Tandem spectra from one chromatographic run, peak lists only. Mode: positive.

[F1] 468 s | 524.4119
strong (>30%): 133.085 426.274 479.390 507.390 521.214 521.346 522.211 522.346 524.410
medium (5-30%): 107.080 223.156 386.472 498.500 512.860

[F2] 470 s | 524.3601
strong (>30%): 521.213 524.364
medium (5-30%): 147.116 175.111 177.111 197.221 265.249 283.178 283.270 329.725 507.420 521.345 522.214 522.344

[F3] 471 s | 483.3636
strong (>30%): 483.366
medium (5-30%): 97.102 125.096 189.107 239.146 435.367 436.363 480.390 481.391
weak (<5%): 178.099 227.124 283.176 428.420 445.303

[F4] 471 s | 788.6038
strong (>30%): 788.608
medium (5-30%): 85.096 133.083 177.090 185.075 269.195 313.303 361.121 365.132 366.136 613.428 639.492 771.579 786.556

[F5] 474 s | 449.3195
strong (>30%): 449.321
medium (5-30%): 105.030 119.082 133.083 188.155 205.196 245.130 253.200 274.327 297.200 365.139 391.979 433.219 447.239

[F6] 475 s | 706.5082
strong (>30%): 365.134
medium (5-30%): 366.138 706.512
weak (<5%): 702.567

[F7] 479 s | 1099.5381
strong (>30%): 177.090 377.196 577.299
medium (5-30%): 105.032 106.041 111.044 178.093 201.108 378.199 578.297 777.399 778.411 780.416 905.449

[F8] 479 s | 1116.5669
strong (>30%): 105.033 177.089 377.194 1116.573
medium (5-30%): 111.043 178.094 201.111 255.157 378.197 545.230 599.282 745.337 799.386 999.493

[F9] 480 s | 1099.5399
strong (>30%): 177.089 377.196 577.301
medium (5-30%): 105.032 111.044 178.093 183.101 201.113 378.196 578.301 777.407 778.409 977.523 978.499

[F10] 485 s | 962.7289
strong (>30%): 962.732
medium (5-30%): 115.106 129.068 173.112 193.121 238.136 253.252 264.993 265.107 365.136 435.257 946.724 959.635 960.617

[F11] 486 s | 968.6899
strong (>30%): 964.736 968.691
medium (5-30%): 105.032 115.109 124.115 143.102 231.171 233.175 429.251 441.322 505.350 624.333 965.750 966.759

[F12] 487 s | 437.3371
strong (>30%): 437.340
medium (5-30%): 109.063 213.160
weak (<5%): 109.100 131.087 133.097 137.092 145.098 149.128 159.081 163.110 213.125 241.152 435.262

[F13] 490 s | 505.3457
strong (>30%): 505.348
medium (5-30%): 168.108 244.169 309.276 467.366 503.328
weak (<5%): 155.112 195.138 213.152 241.177 253.217 268.227 279.285 377.121

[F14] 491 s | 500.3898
strong (>30%): 209.115 465.358 466.358
medium (5-30%): 105.069 109.100 167.108 177.088 225.111 377.199 467.380 468.365 483.367 484.368 497.372

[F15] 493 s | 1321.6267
strong (>30%): 1321.632
medium (5-30%): 177.091 377.195 378.195 1317.666
weak (<5%): 105.034 178.094 201.111 599.286 745.341 799.379 999.498 1318.701 1319.675

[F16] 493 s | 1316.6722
strong (>30%): 177.088 377.193 1316.679
medium (5-30%): 105.033 129.051 183.102 201.108 255.157 378.191 383.210 455.260 577.297 745.337 945.441

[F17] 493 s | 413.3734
strong (>30%): 411.307 413.375
medium (5-30%): 95.087 97.064 106.068 123.079 129.056 157.099 177.088 271.054 329.320 360.253 395.324 395.366

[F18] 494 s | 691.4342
strong (>30%): 691.438
medium (5-30%): 123.079 125.094 209.078 227.128 359.217 397.218 415.231 485.377 503.332 653.455 688.477 689.444 689.481

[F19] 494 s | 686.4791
strong (>30%): 125.096 227.128 397.221 413.215 415.229 416.230 653.458 686.484
medium (5-30%): 481.346 483.365 484.367 603.449 654.463 669.454

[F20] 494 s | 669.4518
strong (>30%): 125.095 227.127 397.219 413.217 415.231 483.367 653.461 654.466
medium (5-30%): 97.101 209.127 228.131 310.281 398.223 484.372

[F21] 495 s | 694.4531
strong (>30%): 694.455
medium (5-30%): 227.121 691.443 692.432
weak (<5%): 123.081 211.092 267.160 398.225 415.241 423.351 484.373 486.371 656.470 677.465

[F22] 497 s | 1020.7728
strong (>30%): 1017.504 1020.774
medium (5-30%): 173.157 174.008 424.202 439.323 545.231 599.284 641.312 799.380 800.376 1018.510 1018.681 1018.742

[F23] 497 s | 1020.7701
strong (>30%): 1017.505 1020.779
medium (5-30%): 105.032 111.041 115.111 173.150 177.084 185.075 293.217 449.331 539.325 775.552 1017.705 1018.503

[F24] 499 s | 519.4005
strong (>30%): 173.152 177.088 178.094 231.192 241.204 377.188 510.889 511.395 511.894 513.358 519.402
medium (5-30%): 174.152 347.280 513.876

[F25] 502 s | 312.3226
strong (>30%): 312.324
medium (5-30%): 105.031 125.134 149.059 165.126 169.125 194.158 209.116 221.146 252.237 257.203 271.266 275.186 292.193

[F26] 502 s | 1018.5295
strong (>30%): 117.073 117.093 173.152 174.153 179.106 287.198 377.195 378.202 401.220 801.444 1014.723 1015.695 1015.752 1016.782

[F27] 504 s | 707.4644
strong (>30%): 365.134
medium (5-30%): 222.082 333.198 355.263 365.201 366.141 367.142 379.120 451.360 510.206 670.961 673.363 705.470 707.467

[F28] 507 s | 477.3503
strong (>30%): 477.353
medium (5-30%): 91.054 127.074 127.110 148.128 209.112 239.151 265.269 284.184 299.353 360.336 384.224 416.346 459.371

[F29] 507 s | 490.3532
strong (>30%): 233.112 490.355
medium (5-30%): 143.104 163.109 183.208 197.148 234.114 235.121 244.048 296.995 337.149 442.388 449.390 451.327

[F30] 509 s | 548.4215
strong (>30%): 539.910 540.414 548.424
medium (5-30%): 173.152 239.233 269.715 277.211 295.225 298.738 387.270 541.423 542.391 542.890 545.379

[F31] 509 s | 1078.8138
strong (>30%): 1078.828
medium (5-30%): 139.073 183.113 213.157 231.194 289.237 309.279 391.196 413.377 465.321 558.449 565.325 579.438 718.505

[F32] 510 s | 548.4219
strong (>30%): 539.908 540.414 548.425
medium (5-30%): 117.091 173.153 209.116 231.203 272.703 277.220 295.223 533.451 540.914 542.385 542.884

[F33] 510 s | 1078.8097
strong (>30%): 1078.811
medium (5-30%): 117.088 119.084 121.069 184.079 265.181 307.195 309.270 592.393 599.104 645.398 949.704 1075.696 1075.753

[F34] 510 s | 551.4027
strong (>30%): 173.148 277.212 295.225 539.912 540.414 540.918 548.424 548.922 551.406
medium (5-30%): 231.194 272.194 542.896 549.377 549.427

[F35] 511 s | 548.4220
strong (>30%): 539.910 540.412 542.390 548.426
medium (5-30%): 115.110 117.090 173.151 193.140 251.180 269.715 295.225 533.457 540.916 542.892

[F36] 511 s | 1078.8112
strong (>30%): 1078.820
medium (5-30%): 153.088 290.727 342.246 641.544 732.412 1058.619 1061.760 1075.743 1076.437
weak (<5%): 365.129 383.242 754.534 831.575

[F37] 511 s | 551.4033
strong (>30%): 539.907 542.396 548.423 548.926 549.437 551.403
medium (5-30%): 231.190 277.216 295.227 533.452 540.413 540.912 542.894 549.372

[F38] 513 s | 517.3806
strong (>30%): 177.090 517.381
medium (5-30%): 93.067 105.032 108.055 187.101 227.198 228.200 233.117 261.145 313.289 377.192 512.324 515.368

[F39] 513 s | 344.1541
strong (>30%): 105.032 163.075
medium (5-30%): 97.099 98.067 106.035 123.941 129.052 164.076 221.117 246.186 261.111 262.111 293.166 299.250

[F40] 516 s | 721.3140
strong (>30%): 721.319
medium (5-30%): 283.261 284.266 719.500
weak (<5%): 179.105 183.103 202.117 377.197 381.115 399.182 599.288 687.547 717.482 718.376

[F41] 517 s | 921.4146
strong (>30%): 921.424
medium (5-30%): 918.664 919.649
weak (<5%): 131.079 141.118 178.093 309.284 334.213 379.201 543.400 648.873 789.995 907.144 917.482

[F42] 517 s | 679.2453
strong (>30%): 283.263 337.103 365.134 366.138 676.606
medium (5-30%): 111.041 121.101 261.195 284.262 309.279 338.101 676.480 677.472 677.606

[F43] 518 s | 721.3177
strong (>30%): 283.261 721.317
medium (5-30%): 105.030 177.091 325.213 363.265 379.203 379.251 381.167 405.316 718.377 718.495 719.468 719.515

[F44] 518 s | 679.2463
strong (>30%): 283.260 337.102 365.133 366.137 677.614
medium (5-30%): 105.032 209.119 284.268 337.244 338.105 367.134 676.478 676.608 677.496

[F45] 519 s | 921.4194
strong (>30%): 677.976 789.989 921.421
medium (5-30%): 177.089 247.929 319.932 321.925 453.944 543.961 545.955 565.961 566.948 657.967 790.987

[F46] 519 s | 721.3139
strong (>30%): 721.319
medium (5-30%): 105.031 177.091 283.261 284.266 379.234 704.617 718.492 719.482
weak (<5%): 365.122 378.189 379.206 599.276 717.637

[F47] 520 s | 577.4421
strong (>30%): 577.447
medium (5-30%): 115.110 117.092 227.199 228.203 269.718 337.109 338.113 568.932 569.435 569.932 570.428 571.408 571.910

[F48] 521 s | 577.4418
strong (>30%): 568.933 577.444
medium (5-30%): 115.111 117.089 173.152 227.200 231.193 269.721 337.101 365.130 569.435 569.940 571.411 575.427

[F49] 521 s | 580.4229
strong (>30%): 568.929 569.437 569.934 577.446 577.948 578.447 580.423
medium (5-30%): 115.111 173.155 289.231 405.308 570.439 571.405 577.554

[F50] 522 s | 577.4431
strong (>30%): 568.932 577.446
medium (5-30%): 115.109 173.151 231.192 233.173 269.716 272.192 291.216 298.740 569.433 569.936 571.408 571.916

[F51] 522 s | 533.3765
strong (>30%): 533.379
medium (5-30%): 227.197 228.202 280.263 495.395 531.377
weak (<5%): 98.985 111.112 161.131 191.104 265.249 269.263 273.176 531.434

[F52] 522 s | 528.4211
strong (>30%): 493.386
medium (5-30%): 136.091 139.075 149.100 158.076 177.100 193.122 494.392 495.395 509.401 510.314 511.392 525.426 526.536

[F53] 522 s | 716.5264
strong (>30%): 105.032 177.088 227.120 262.251 283.260 377.193 397.215 534.486 577.302 696.543 697.552 713.382 714.542
medium (5-30%): 716.524

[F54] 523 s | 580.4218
strong (>30%): 568.931 569.432 569.935 577.444 577.945 578.447 580.423
medium (5-30%): 173.153 174.154 231.194 269.716 301.215 327.761 571.412

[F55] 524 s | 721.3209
strong (>30%): 721.320
medium (5-30%): 283.261
weak (<5%): 177.090 284.270 365.134 379.146 399.176 599.281 717.359 718.374 718.420 718.479 718.649 719.509

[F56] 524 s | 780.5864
strong (>30%): 283.260 365.135 778.665 780.593
medium (5-30%): 115.111 117.091 173.151 366.128 429.350 487.339 772.581 777.565 777.628 778.589

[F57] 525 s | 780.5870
strong (>30%): 780.593
medium (5-30%): 117.088 159.114 173.152 174.158 175.131 231.192 256.230 283.260 319.200 337.101 365.134 768.525 778.673

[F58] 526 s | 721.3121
strong (>30%): 721.320
medium (5-30%): 105.031 177.091 178.098 283.261 284.267 311.212 377.186 378.197
weak (<5%): 149.061 218.168 717.379 717.495 719.497

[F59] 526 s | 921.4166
strong (>30%): 677.976 789.990 921.423
medium (5-30%): 111.044 177.089 247.931 321.928 341.936 433.941 453.946 454.937 545.225 545.952 565.961

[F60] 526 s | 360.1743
strong (>30%): 163.074
medium (5-30%): 105.032 106.037 164.078

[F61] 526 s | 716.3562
strong (>30%): 105.033 177.090 377.194 716.362
medium (5-30%): 178.088 283.264 309.275 378.201 523.257 578.298 699.340 713.374 713.527 714.531

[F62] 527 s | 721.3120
strong (>30%): 721.317
medium (5-30%): 105.032 177.092 178.091 283.263 284.267 719.503 719.541
weak (<5%): 111.045 111.121 121.102 378.196 381.110 718.502

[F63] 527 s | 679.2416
strong (>30%): 283.261 337.103 365.135
medium (5-30%): 284.269 338.108 363.251 366.138 367.151 676.602 677.461 677.616
weak (<5%): 341.261 365.185 440.199

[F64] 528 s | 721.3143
strong (>30%): 721.319
medium (5-30%): 105.032 177.088 283.261 284.268 719.501
weak (<5%): 111.041 123.046 297.279 378.200 381.105 409.293 717.500 718.486

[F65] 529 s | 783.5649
strong (>30%): 780.592 781.096 781.594 783.572
medium (5-30%): 115.110 117.090 173.153 175.130 337.103 365.136 366.142 772.069 772.594 780.670

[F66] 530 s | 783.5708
strong (>30%): 780.593 781.094 781.595 783.570
medium (5-30%): 115.110 117.089 173.153 231.192 233.198 337.104 365.133 366.135 427.296 429.286

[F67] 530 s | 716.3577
strong (>30%): 177.089 377.193
medium (5-30%): 105.032 111.040 178.092 261.111 283.262 309.276 361.197 505.242 577.296 713.375 714.362 716.361

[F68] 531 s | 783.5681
strong (>30%): 780.595 781.095 781.598 783.573
medium (5-30%): 115.111 117.089 173.152 175.130 233.173 283.260 291.218 365.135 369.257 772.079

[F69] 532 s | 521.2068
strong (>30%): 521.214
medium (5-30%): 130.075 211.129 477.307 519.359 519.395
weak (<5%): 111.112 123.042 165.103 177.088 207.183 318.298 353.085 485.399

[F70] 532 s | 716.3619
strong (>30%): 105.032 177.090 377.194 716.365
medium (5-30%): 111.042 178.093 233.183 283.258 309.276 378.202 495.215 577.293 713.373 714.530

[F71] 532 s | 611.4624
strong (>30%): 423.361 424.364
medium (5-30%): 149.094 173.153 177.089 214.153 231.190 243.175 273.165 378.203 425.370 577.296 608.948 609.443

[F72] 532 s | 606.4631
strong (>30%): 606.461
medium (5-30%): 115.110 117.088 173.151 231.195 359.254 365.133 423.363 503.357 597.955 598.451 598.944 600.433 603.400

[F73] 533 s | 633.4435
strong (>30%): 283.260 633.445
medium (5-30%): 98.067 108.053 111.085 183.136 212.149 284.263 285.261 429.375 560.453 615.548 631.403 631.462

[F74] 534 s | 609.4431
strong (>30%): 423.360 606.465 606.968 607.468 609.445
medium (5-30%): 173.154 273.169 311.186 424.367 597.955 598.459 598.960 600.432 600.933

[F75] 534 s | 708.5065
strong (>30%): 365.135
medium (5-30%): 327.080 366.139 367.147 383.137 384.141 439.200 440.210 495.271 663.457 664.457 706.548

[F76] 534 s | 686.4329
strong (>30%): 157.082 157.127 227.125 264.266 301.221 323.288 429.297 497.386 650.520 668.471 682.576 684.526 684.618 686.432

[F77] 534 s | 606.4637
strong (>30%): 606.468
medium (5-30%): 115.110 173.152 365.134 597.952 598.457 598.952 600.435
weak (<5%): 117.088 231.196 233.171 269.718 270.218 366.140

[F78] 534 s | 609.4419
strong (>30%): 606.467 606.969 607.469 609.446
medium (5-30%): 115.110 117.089 173.153 269.718 401.209 577.476 597.953 598.454 598.956 600.428

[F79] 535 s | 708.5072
strong (>30%): 365.135 439.199
medium (5-30%): 251.042 327.079 328.077 366.139 367.135 383.140 440.203 495.263 663.450 664.459 665.451 708.510

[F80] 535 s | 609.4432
strong (>30%): 606.466 606.968 607.467 609.447
medium (5-30%): 173.152 174.156 243.174 327.761 377.194 597.953 598.455 598.954 600.434 600.933

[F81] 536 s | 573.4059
strong (>30%): 573.410
medium (5-30%): 105.071 109.060 161.096 207.102 227.200 291.854 295.183 296.189 317.177 365.135 535.455 537.422 571.384

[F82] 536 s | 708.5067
strong (>30%): 365.134 366.137 495.261 663.451 708.511
medium (5-30%): 327.075 383.137 384.144 439.199 496.270 551.320 607.398 664.450 705.485

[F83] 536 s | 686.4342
strong (>30%): 686.438
medium (5-30%): 177.093 227.129 252.057 289.231 323.301 429.309 664.451 665.447 666.460 683.484 683.555 684.333 684.467

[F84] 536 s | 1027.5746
strong (>30%): 365.134
medium (5-30%): 366.139 367.142 685.432

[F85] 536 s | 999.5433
strong (>30%): 337.104
medium (5-30%): 309.282 313.186 338.105 339.114 685.432 686.442 997.683 997.729 999.547
weak (<5%): 436.249 683.404 687.432 775.544

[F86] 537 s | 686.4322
strong (>30%): 686.438
medium (5-30%): 157.118 215.158 309.275 665.451 666.465 684.475 684.589 684.631
weak (<5%): 107.970 403.247 446.802 475.342 517.376

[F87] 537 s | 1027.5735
strong (>30%): 365.134
medium (5-30%): 366.136 685.427 686.437

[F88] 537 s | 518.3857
strong (>30%): 177.090 477.306 518.387
medium (5-30%): 105.032 132.984 151.107 178.094 233.114 251.045 262.266 365.131 377.194 378.197 384.224

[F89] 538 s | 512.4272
strong (>30%): 177.091 211.131
medium (5-30%): 99.043 105.034 133.098 157.103 175.111 193.120 194.124 195.134 212.135 317.072 377.193 499.228

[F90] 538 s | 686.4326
strong (>30%): 686.434
medium (5-30%): 135.120 247.139 262.704 365.137 385.144 395.360 441.222 649.504 665.461 666.461 683.528 684.510 684.578

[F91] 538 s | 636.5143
strong (>30%): 395.362 396.372 413.376
medium (5-30%): 107.084 121.100 151.078 159.116 173.130 213.163 284.261 295.192 397.369 414.381 583.470

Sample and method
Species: Homo sapiens
Acquired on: maXis
Preparation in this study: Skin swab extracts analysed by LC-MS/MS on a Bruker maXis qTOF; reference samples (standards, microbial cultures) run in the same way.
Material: skin swab
Data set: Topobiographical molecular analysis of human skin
